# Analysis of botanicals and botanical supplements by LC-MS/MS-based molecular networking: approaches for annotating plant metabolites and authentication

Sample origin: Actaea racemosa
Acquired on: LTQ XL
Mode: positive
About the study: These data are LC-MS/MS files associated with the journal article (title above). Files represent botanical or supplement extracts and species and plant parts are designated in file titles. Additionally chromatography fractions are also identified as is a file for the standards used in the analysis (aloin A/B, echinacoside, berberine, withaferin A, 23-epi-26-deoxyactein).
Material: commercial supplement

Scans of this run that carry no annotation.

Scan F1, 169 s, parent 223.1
112.0 <5.7>; 135.0 <5.4>; 137.0 <37.3>; 164.0 <100.0>; 177.1 <5.9>; 179.1 <12.1>; 181.1 <88.7>; 187.1 <4.2>; 190.9 <10.0>; 194.1 <5.8>; 195.0 <15.5>; 204.1 <10.4>; 205.0 <39.4>; 206.1 <60.5>; 207.1 <80.2>; 208.3 <11.8>; 209.0 <4.6>; 222.9 <4.6>

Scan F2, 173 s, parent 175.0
59.8 <47.4>; 70.0 <5.5>; 105.0 <4.4>; 112.0 <9.7>; 114.0 <3.6>; 115.9 <60.4>; 119.0 <7.7>; 128.9 <15.6>; 130.0 <29.9>; 131.1 <8.1>; 133.0 <8.2>; 140.2 <4.0>; 143.0 <18.7>; 147.0 <12.9>; 151.7 <5.5>; 157.0 <100.0>; 158.0 <95.1>; 175.0 <7.5>

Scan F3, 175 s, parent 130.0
60.0 <31.4>; 69.8 <100.0>; 70.9 <9.4>; 84.0 <16.3>; 84.9 <2.3>; 86.8 <2.3>; 87.9 <22.8>; 88.9 <10.5>; 96.9 <2.3>; 99.9 <65.4>; 101.9 <15.0>; 107.6 <4.4>; 112.0 <87.2>; 113.0 <11.2>; 113.8 <4.8>; 114.8 <4.5>; 121.0 <2.2>; 130.0 <29.3>

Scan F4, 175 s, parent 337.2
112.0 <16.7>; 150.0 <5.4>; 158.1 <6.3>; 173.1 <33.9>; 175.0 <24.3>; 180.1 <9.3>; 198.1 <9.5>; 203.0 <8.7>; 209.1 <8.8>; 217.1 <29.4>; 239.2 <10.7>; 242.2 <6.5>; 247.2 <20.8>; 257.2 <63.4>; 260.1 <12.4>; 301.1 <10.6>; 319.2 <100.0>; 320.3 <7.7>

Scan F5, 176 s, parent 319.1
111.9 <4.3>; 116.0 <5.5>; 158.0 <6.5>; 175.1 <10.7>; 186.1 <7.1>; 198.0 <5.9>; 204.1 <100.0>; 211.1 <4.5>; 228.9 <31.5>; 240.1 <4.4>; 241.1 <4.5>; 256.1 <7.0>; 257.2 <25.4>; 259.3 <5.1>; 274.2 <14.3>; 283.1 <13.2>; 301.0 <91.0>; 302.2 <42.9>

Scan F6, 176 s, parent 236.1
148.9 <100.0>; 161.9 <2.6>; 175.0 <7.5>; 176.4 <4.0>; 177.1 <29.6>; 179.1 <20.2>; 180.2 <2.2>; 192.0 <51.2>; 204.0 <2.4>; 207.0 <3.4>; 217.1 <9.4>; 218.1 <5.0>

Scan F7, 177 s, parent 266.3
84.9 <5.5>; 87.0 <6.6>; 98.9 <7.0>; 103.0 <3.8>; 104.0 <100.0>; 109.2 <5.6>; 112.7 <4.9>; 114.8 <7.1>; 126.9 <8.1>; 140.9 <5.3>; 171.0 <8.0>; 206.1 <11.8>; 207.2 <13.7>; 222.1 <4.4>; 247.4 <3.6>; 248.1 <11.5>; 250.1 <6.8>; 251.0 <4.2>

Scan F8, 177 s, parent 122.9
56.9 <19.2>; 66.9 <12.5>; 79.0 <30.5>; 80.9 <100.0>; 93.1 <7.3>; 94.0 <3.9>; 95.0 <41.6>; 104.0 <85.1>; 104.9 <25.4>; 123.1 <16.6>

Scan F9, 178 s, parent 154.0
59.9 <39.6>; 94.9 <100.0>; 110.8 <2.1>; 112.0 <2.3>; 112.9 <2.8>; 135.1 <4.0>; 136.0 <4.0>; 154.1 <20.3>

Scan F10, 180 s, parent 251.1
114.7 <4.5>; 118.9 <15.4>; 191.0 <100.0>; 195.2 <2.9>; 209.0 <79.4>; 232.5 <4.1>; 233.3 <7.5>; 234.0 <8.5>

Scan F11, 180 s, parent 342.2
251.2 <2.1>; 288.1 <5.5>; 306.2 <58.2>; 323.4 <11.9>; 324.2 <100.0>; 325.2 <5.2>

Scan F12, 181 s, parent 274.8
122.8 <29.1>; 190.8 <100.0>; 206.7 <58.5>; 232.1 <3.1>; 256.2 <6.3>; 257.1 <7.0>
